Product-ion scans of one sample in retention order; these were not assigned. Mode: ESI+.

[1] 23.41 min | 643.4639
mz,intensity
100.035,6
102.087,21
285.141,2
301.144,8
320.220,3
326.315,3
327.302,2
425.339,100
426.344,31
427.343,8
459.269,3
591.275,3
641.405,3
643.456,13

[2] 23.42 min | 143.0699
mz,intensity
99.022,40
112.035,59
113.028,100
113.133,9

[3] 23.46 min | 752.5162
mz,intensity
122.054,2
133.088,6
303.207,2
305.239,2
309.178,3
311.296,4
367.174,3
377.137,3
390.145,3
395.135,2
409.295,3
427.283,2
450.203,5
452.260,2
458.373,4
572.353,2
639.426,2
699.388,2
711.370,2
715.430,4
716.470,3
733.449,21
734.457,12
735.477,15
736.480,10
744.610,2
750.370,2
752.516,100

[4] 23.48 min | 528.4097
mz,intensity
133.084,9
134.088,4
273.242,15
283.183,5
292.108,3
298.139,3
299.258,3
309.220,3
315.173,7
327.200,5
355.251,3
365.124,3
371.233,27
372.231,3
404.266,3
467.346,8
468.334,4
477.314,3
485.235,3
486.095,3
508.431,3
511.074,3
511.380,100
511.579,3
512.389,25
513.401,6
526.316,6
528.413,17

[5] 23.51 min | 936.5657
mz,intensity
105.066,41
258.138,58
326.059,48
338.223,51
395.090,39
416.103,43
417.070,45
417.258,52
435.150,48
463.238,57
477.271,55
482.192,100
493.462,64
520.243,51
547.195,39
567.111,39
573.241,58
574.164,41
588.379,52
594.332,41
615.394,46
667.191,49
685.174,42
767.452,40
769.427,45
820.012,54
881.359,48
924.583,43

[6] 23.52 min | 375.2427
mz,intensity
105.063,3
106.059,2
118.058,2
119.066,2
130.039,2
132.078,10
133.079,2
159.122,2
186.120,2
257.079,1
260.087,2
274.153,2
299.155,3
301.120,3
306.788,2
315.165,3
321.233,2
328.150,3
342.180,3
343.178,2
344.188,2
345.222,6
346.216,2
357.215,4
359.218,4
373.233,10
373.362,3
375.243,100

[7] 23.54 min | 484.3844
mz,intensity
133.085,13
151.835,6
166.051,6
268.146,6
271.234,12
273.238,15
277.169,6
283.175,7
313.254,6
327.092,6
327.211,28
335.276,10
347.235,10
357.283,12
379.292,9
380.322,8
389.216,7
394.264,7
427.272,7
431.296,7
433.275,6
448.244,7
452.216,6
467.356,100
468.241,9
468.359,53
469.377,7
482.303,19

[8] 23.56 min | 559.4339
mz,intensity
99.020,1
116.079,1
172.108,1
264.176,2
278.074,1
294.997,1
295.050,1
309.176,1
313.232,2
317.199,1
327.088,1
329.127,1
331.177,2
351.096,1
359.267,2
371.215,1
376.280,1
387.238,2
399.228,2
408.232,6
423.297,2
430.061,1
523.347,1
541.196,1
542.069,1
545.360,4
557.320,2
559.432,100

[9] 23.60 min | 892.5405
mz,intensity
99.094,37
133.082,100
280.124,34
314.078,40
338.189,51
347.170,37
350.176,41
351.189,39
355.393,40
358.165,36
372.846,39
399.178,44
400.231,38
430.220,46
452.254,38
457.065,34
479.088,40
500.195,47
532.214,43
552.311,38
560.308,51
604.246,40
606.046,38
647.185,40
650.395,35
753.241,41
842.466,37
843.536,41

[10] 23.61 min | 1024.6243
mz,intensity
91.050,3
105.071,47
106.068,4
131.070,4
133.089,2
269.151,5
295.176,4
313.171,2
340.195,2
355.197,2
369.134,2
373.221,5
374.218,5
398.246,3
411.161,2
427.236,3
466.944,2
486.323,3
511.451,3
513.209,2
702.888,2
817.484,4
873.408,2
889.487,2
945.546,5
991.539,3
1007.582,10
1024.620,100

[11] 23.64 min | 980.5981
mz,intensity
103.071,10
105.069,80
106.077,33
118.063,10
252.153,10
262.122,10
294.138,12
313.926,11
336.171,12
353.252,17
373.219,20
389.299,10
399.181,17
436.040,10
446.280,11
458.824,11
463.362,13
488.274,12
517.154,10
537.470,11
549.246,11
632.323,11
669.374,16
683.360,10
763.267,11
963.558,43
964.560,29
980.584,100

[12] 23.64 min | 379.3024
mz,intensity
105.065,48
109.065,28
132.044,21
261.119,28
267.194,31
278.034,19
278.152,21
286.103,19
287.051,23
287.156,20
292.253,22
294.172,19
300.122,19
303.040,19
305.132,20
305.204,20
306.142,23
320.226,24
327.239,20
332.225,20
334.236,21
335.343,24
345.260,33
360.197,24
361.213,46
363.131,21
363.271,22
377.200,100

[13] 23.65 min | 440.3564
mz,intensity
111.075,14
114.090,12
133.093,21
142.058,13
147.109,15
185.128,12
277.159,11
278.198,17
283.177,38
290.119,11
311.160,12
338.197,26
340.208,12
358.255,13
359.224,16
377.337,12
390.293,12
394.221,12
398.348,11
399.191,21
400.355,11
415.337,11
423.327,100
424.318,20
425.327,12
438.149,19
438.316,33
440.357,28

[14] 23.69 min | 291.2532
mz,intensity
90.095,11
91.053,83
93.054,57
95.076,83
103.051,76
104.051,30
107.062,52
129.068,70
130.052,80
151.092,61
253.209,74
257.095,57
260.145,46
263.201,54
269.044,54
271.159,100
271.793,22
272.190,81
273.146,78
274.903,13
275.056,28
275.297,13
277.193,44

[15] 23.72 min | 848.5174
mz,intensity
96.085,25
105.070,81
106.072,24
133.093,33
268.091,31
279.226,25
290.181,26
291.013,29
299.262,100
301.274,24
315.129,27
338.101,31
373.195,44
384.085,35
386.191,27
399.184,25
450.183,25
459.198,29
494.204,27
517.386,25
527.543,27
603.324,32
659.443,29
676.288,27
714.147,31
767.362,51
832.531,42
833.518,31

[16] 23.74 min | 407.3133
mz,intensity
91.051,17
105.081,17
107.080,18
109.105,25
111.079,29
118.073,15
121.060,16
130.077,28
135.124,14
265.151,17
269.202,20
298.183,16
302.135,15
333.200,100
334.169,21
345.230,23
347.253,25
351.199,16
359.222,44
363.282,29
372.294,19
373.290,15
377.233,96
384.858,15
388.242,28
389.316,38
390.301,35
405.277,29

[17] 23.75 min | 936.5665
mz,intensity
104.059,13
105.066,100
123.940,13
147.077,14
269.150,14
279.143,14
305.096,14
310.186,11
369.165,18
371.248,10
373.212,17
406.155,13
413.163,12
415.270,11
447.244,13
451.221,10
454.281,13
521.428,13
526.239,12
528.295,12
576.323,15
665.105,12
719.039,11
751.235,12
834.570,10
920.512,20
921.533,20
922.564,12

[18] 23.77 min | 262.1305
mz,intensity
107.064,9
116.051,100
117.061,5
118.044,4
172.118,11
262.127,13

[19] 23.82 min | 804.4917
mz,intensity
105.075,88
109.095,43
267.213,40
285.146,38
305.091,40
309.234,40
319.182,40
354.235,50
373.216,55
403.219,71
409.230,42
432.235,50
454.262,38
504.125,40
509.217,59
534.295,50
536.242,51
617.555,84
630.348,40
680.539,44
683.389,49
692.368,38
776.534,38
787.440,60
788.480,100
788.697,40
790.711,40
795.068,45

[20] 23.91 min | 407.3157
mz,intensity
105.067,67
107.078,29
109.061,41
121.105,23
122.054,19
125.091,17
128.052,21
131.084,25
149.057,19
185.132,19
244.980,25
254.195,22
269.194,19
273.163,24
291.197,30
303.224,23
311.713,23
341.915,20
349.289,19
359.297,30
366.268,18
371.290,46
372.281,42
373.257,33
377.253,37
389.299,100
390.299,21
405.323,36

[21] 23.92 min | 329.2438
mz,intensity
91.048,1
95.089,1
105.066,5
107.084,3
109.109,2
110.095,3
113.058,1
121.098,3
129.070,1
169.103,1
267.187,1
271.245,5
273.143,1
281.201,1
281.753,1
285.163,1
288.283,2
289.291,1
296.204,1
311.219,1
312.234,1
313.115,1
314.182,1
320.221,1
325.071,1
326.880,1
327.244,21
329.245,100

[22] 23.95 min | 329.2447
mz,intensity
91.051,1
92.063,1
97.038,1
105.067,4
106.065,1
107.089,2
108.080,1
109.099,3
110.091,1
121.096,1
134.102,2
135.117,1
145.086,1
232.127,1
271.234,4
272.262,2
288.261,5
289.260,2
290.268,1
295.207,1
300.139,1
310.185,1
311.220,2
312.240,1
313.266,1
327.249,20
327.399,1
329.244,100

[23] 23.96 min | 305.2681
mz,intensity
91.052,20
93.062,22
95.079,67
96.055,14
99.022,11
105.068,100
107.030,14
107.081,36
108.085,11
109.102,34
115.057,11
117.068,11
119.080,13
120.044,11
121.093,15
123.112,20
134.091,13
139.105,12
146.111,13
231.113,10
271.235,33
272.238,16
273.151,10
286.232,11
287.162,19
289.247,42
293.077,16
303.215,13

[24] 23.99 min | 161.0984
mz,intensity
89.043,30
91.047,67
103.054,96
104.054,33
105.064,83
106.080,35
115.053,100
121.064,35
128.058,47
155.063,50

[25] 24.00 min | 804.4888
mz,intensity
105.067,66
106.072,17
121.058,4
122.062,3
131.086,4
262.091,3
309.180,6
313.176,4
320.145,3
324.152,3
329.245,14
351.208,3
371.155,3
373.218,13
374.224,7
425.274,3
439.309,3
479.350,3
567.310,4
617.540,5
683.387,9
684.388,6
787.448,32
787.627,4
788.472,33
789.472,7
790.461,4
804.486,100

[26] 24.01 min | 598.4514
mz,intensity
149.159,8
157.123,37
289.048,8
289.252,9
291.208,18
295.162,10
311.202,8
321.168,9
324.146,8
329.247,33
330.242,24
331.252,13
345.036,8
345.193,11
354.231,11
367.276,16
415.234,10
463.230,10
466.028,9
479.302,9
483.295,9
485.340,20
520.246,10
549.349,10
574.368,11
581.417,76
582.429,34
598.454,100

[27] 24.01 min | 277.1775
mz,intensity
91.052,5
95.038,3
103.052,5
105.066,12
106.073,3
107.060,8
115.069,2
116.048,7
117.067,6
119.093,3
120.076,4
123.870,1
128.063,4
129.070,2
130.069,2
131.088,5
133.096,2
135.075,2
145.064,3
163.076,3
211.176,1
235.165,3
258.186,2
260.175,3
261.162,3
273.193,3
275.141,2
277.178,100

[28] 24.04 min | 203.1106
mz,intensity
91.052,91
102.042,25
103.056,44
104.049,17
105.069,78
107.036,8
115.062,83
116.072,3
117.058,47
121.061,21
122.072,22
127.045,22
128.047,20
131.044,100
131.885,15
132.079,24
133.129,10
139.929,9
142.868,6
144.080,24
145.058,51
146.067,22
153.066,27
160.077,25
161.093,74

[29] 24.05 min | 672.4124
mz,intensity
105.067,77
106.076,13
265.153,6
269.195,7
305.135,6
317.220,11
320.740,7
331.200,7
366.135,6
367.034,8
373.224,13
383.310,6
397.151,8
399.169,9
402.178,8
404.212,6
415.233,7
447.252,18
515.185,7
550.309,10
551.318,47
552.331,25
655.379,100
656.390,28
657.405,16
669.404,8
670.418,12
672.405,93

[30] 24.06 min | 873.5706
mz,intensity
258.106,44
269.134,48
315.117,53
320.195,36
344.064,38
347.246,49
351.215,36
354.074,37
399.343,39
410.180,36
423.289,49
425.212,36
432.279,42
455.281,37
473.136,41
484.106,39
515.281,37
529.056,38
599.402,51
623.591,37
631.375,43
632.339,100
633.359,46
661.351,39
667.425,58
699.756,36
824.738,37
873.579,51

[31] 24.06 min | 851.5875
mz,intensity
104.114,12
270.035,23
277.062,12
324.082,14
326.300,19
361.224,13
383.133,12
397.478,13
409.244,35
410.260,14
411.228,14
425.348,21
426.339,13
427.285,14
428.241,31
498.866,12
501.286,14
512.001,12
547.199,14
559.152,14
623.162,12
625.457,69
626.453,100
627.441,17
794.499,13
833.684,14
834.574,65
835.577,41

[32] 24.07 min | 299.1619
mz,intensity
107.046,22
116.049,22
118.056,22
128.059,15
141.068,17
144.811,24
155.080,29
177.122,15
182.159,21
255.170,34
258.830,13
259.156,27
263.179,44
265.104,13
265.197,43
270.079,30
272.108,30
275.176,24
279.167,22
280.246,8
281.183,100
282.175,30
283.092,27
283.208,75
283.685,11
284.154,31
297.076,14
297.180,80

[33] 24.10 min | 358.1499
mz,intensity
105.035,40
110.042,6
116.051,100
123.022,8
123.118,6
132.079,13
163.064,7
172.117,10
253.129,7
254.160,9
260.135,7
266.106,8
271.123,8
273.145,7
275.202,7
287.080,22
294.225,8
302.179,8
304.150,7
312.206,11
317.211,8
338.259,7
340.222,18
341.222,11
343.089,7
348.143,7
354.084,8
356.255,15

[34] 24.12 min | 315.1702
mz,intensity
91.048,43
104.061,16
109.105,11
117.065,9
119.084,12
121.041,12
121.099,10
127.014,25
129.067,19
144.083,10
147.119,15
161.024,11
176.082,9
259.111,100
264.234,11
271.200,18
273.187,14
279.225,16
281.823,13
285.201,9
295.207,21
296.210,23
297.180,20
298.218,18
299.165,15
300.196,11
313.205,17
313.359,18

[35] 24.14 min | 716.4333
mz,intensity
101.055,15
105.069,63
106.071,8
121.062,8
133.088,5
269.151,4
270.024,5
293.192,4
309.192,10
313.177,4
361.162,10
362.165,6
373.217,17
391.217,3
403.249,4
417.242,5
419.242,3
595.348,32
596.345,9
597.346,5
598.352,4
656.374,3
699.413,59
699.643,3
700.412,26
701.407,6
714.470,7
716.436,100

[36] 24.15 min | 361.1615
mz,intensity
105.032,100
106.042,7
107.041,4
118.067,3
123.038,4
143.069,3
144.071,4
163.072,6
173.103,3
275.155,3
276.124,3
277.178,3
281.148,3
281.225,3
287.081,10
288.102,3
301.163,4
302.232,3
305.158,5
313.207,4
315.226,4
319.138,3
331.185,3
343.197,3
344.038,3
345.148,3
359.160,4
361.162,76

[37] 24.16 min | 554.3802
mz,intensity
91.053,7
105.068,50
106.074,8
121.096,6
282.074,4
283.161,7
283.255,4
288.150,5
298.105,5
324.161,5
339.267,18
340.283,4
357.304,5
362.163,7
385.251,5
386.127,6
387.251,4
488.401,4
498.342,4
509.195,4
518.361,100
519.360,39
520.347,8
531.304,5
536.375,11
537.350,5
552.276,5
552.382,8

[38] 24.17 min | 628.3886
mz,intensity
91.048,27
105.071,63
270.041,22
321.235,26
329.238,37
361.168,26
362.157,27
365.142,26
373.211,38
399.188,31
402.220,24
403.226,63
406.153,18
430.268,17
453.264,21
454.253,17
466.256,22
476.269,17
507.300,67
508.291,49
509.307,16
596.222,24
609.303,21
611.357,100
612.362,38
612.585,18
625.389,67
626.375,69

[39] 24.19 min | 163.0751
mz,intensity
70.898,15
90.049,27
104.050,46
105.067,100
120.082,41
140.079,9

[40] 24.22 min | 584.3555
mz,intensity
105.074,79
106.077,11
147.080,11
265.180,11
269.179,12
270.160,12
295.167,10
305.168,10
341.143,10
359.203,45
360.205,13
371.171,10
375.221,10
377.231,12
412.366,21
416.247,10
433.789,9
438.172,10
447.342,9
463.271,100
464.267,20
549.310,10
556.268,13
567.333,23
568.347,23
571.366,19
581.399,9
582.366,21

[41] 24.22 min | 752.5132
mz,intensity
270.126,4
309.192,8
319.172,5
329.252,5
335.148,5
335.300,5
347.234,6
353.203,6
359.241,4
382.219,5
411.222,7
418.884,4
421.236,15
422.249,6
430.925,8
435.151,5
453.328,5
457.254,6
481.320,5
538.315,5
551.493,5
594.290,4
702.346,5
714.299,5
735.479,13
736.487,6
750.535,6
752.520,100

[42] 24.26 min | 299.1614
mz,intensity
91.027,13
98.981,38
105.065,69
107.041,36
113.047,35
116.048,44
121.076,34
140.045,14
142.083,35
173.132,40
193.104,27
255.205,6
257.195,18
265.197,56
267.185,50
272.163,30
279.179,39
281.178,54
282.102,50
282.205,34
283.190,100
284.163,21
296.728,11
297.180,75

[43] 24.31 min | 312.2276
mz,intensity
95.090,3
107.084,2
113.058,3
121.104,2
122.054,3
137.059,3
153.907,3
155.079,3
158.102,3
160.131,2
167.091,1
209.204,2
261.213,3
266.137,2
278.218,3
279.234,8
280.113,2
281.140,2
282.192,7
283.178,3
286.147,2
293.241,7
294.197,10
295.203,4
297.198,4
300.149,2
310.252,4
312.225,100

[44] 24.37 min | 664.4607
mz,intensity
121.078,5
267.183,3
277.206,7
278.219,8
300.213,3
303.224,4
315.169,3
321.245,4
322.258,3
325.208,3
334.243,3
337.171,4
353.201,6
393.296,3
406.707,3
415.259,3
524.468,3
525.243,3
535.317,5
551.501,4
559.369,3
605.479,3
647.438,42
648.435,24
649.439,7
662.250,3
662.424,3
664.460,100

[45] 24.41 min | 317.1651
mz,intensity
97.098,30
116.984,19
119.088,25
121.100,40
132.057,20
148.102,31
155.082,22
185.062,37
258.108,27
265.243,20
267.192,40
269.192,33
271.209,37
273.217,27
274.108,25
277.214,43
280.217,22
282.029,38
283.191,56
284.091,26
286.091,31
289.158,37
297.212,57
299.192,100
300.048,35
301.207,91
303.195,20
315.224,48

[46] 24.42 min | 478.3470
mz,intensity
103.052,30
105.068,73
106.059,30
109.101,28
111.073,28
117.072,37
151.072,32
159.102,34
271.091,28
273.153,38
290.032,28
291.218,38
303.233,74
304.098,31
305.205,30
310.127,28
321.236,100
329.245,36
334.156,28
343.197,46
362.246,36
406.207,35
424.266,30
431.281,36
439.306,32
460.320,30
476.273,41
476.752,30

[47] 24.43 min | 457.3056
mz,intensity
91.049,49
99.078,46
103.064,49
115.054,53
120.070,43
123.076,50
130.091,43
272.082,46
283.208,99
303.956,58
306.209,43
314.181,54
315.180,74
319.232,60
321.283,50
339.321,59
366.130,55
378.231,48
379.203,55
394.099,47
397.273,49
411.166,66
414.235,50
431.242,46
440.305,79
450.243,49
455.319,100
455.423,96

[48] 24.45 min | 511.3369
mz,intensity
97.076,5
103.053,7
105.067,56
106.083,5
133.092,4
297.176,6
323.195,4
326.257,10
327.223,6
335.237,21
353.247,34
354.263,8
371.257,13
372.256,4
387.241,4
389.269,100
431.276,5
434.304,5
457.356,5
458.323,9
475.323,16
476.325,6
493.331,45
494.328,31
495.337,8
496.290,5
498.710,5
509.292,15

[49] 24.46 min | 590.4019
mz,intensity
105.026,58
139.076,69
275.140,55
278.173,66
292.246,56
294.882,62
295.159,79
298.066,66
305.154,65
317.020,58
321.220,90
323.197,84
323.318,86
335.253,77
341.196,60
382.340,58
395.353,79
437.227,79
448.265,92
456.137,56
468.101,56
473.209,73
512.300,57
537.261,62
571.374,78
574.299,64
587.342,100
588.405,94

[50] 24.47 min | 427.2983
mz,intensity
98.067,20
107.094,19
111.078,18
118.071,21
121.068,22
126.104,23
263.097,23
265.131,21
279.185,38
281.251,21
282.288,19
293.182,22
304.075,21
306.228,21
315.184,100
336.252,22
337.249,17
341.194,21
341.297,20
344.228,18
353.159,58
355.273,44
369.191,70
373.272,23
374.297,21
410.380,40
425.283,28
425.392,35

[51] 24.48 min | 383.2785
mz,intensity
96.087,50
118.060,40
158.143,39
255.218,39
261.270,47
268.145,41
270.024,40
283.096,39
291.165,45
300.281,45
301.261,39
308.175,48
309.081,44
310.121,44
324.139,42
329.173,38
341.201,100
344.218,86
347.086,38
347.301,65
349.195,47
351.261,76
352.165,40
354.128,55
363.241,89
365.344,44
368.322,44
381.334,75

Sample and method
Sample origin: Bacteria (unidentified marine isolate)
Mass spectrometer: micrOTOF-Q II
Study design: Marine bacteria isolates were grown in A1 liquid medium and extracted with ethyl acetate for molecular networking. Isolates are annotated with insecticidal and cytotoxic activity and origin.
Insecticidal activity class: C
Extract: ethyl acetate
Medium: A1 liquid medium
Material: bacterial culture extract
Method: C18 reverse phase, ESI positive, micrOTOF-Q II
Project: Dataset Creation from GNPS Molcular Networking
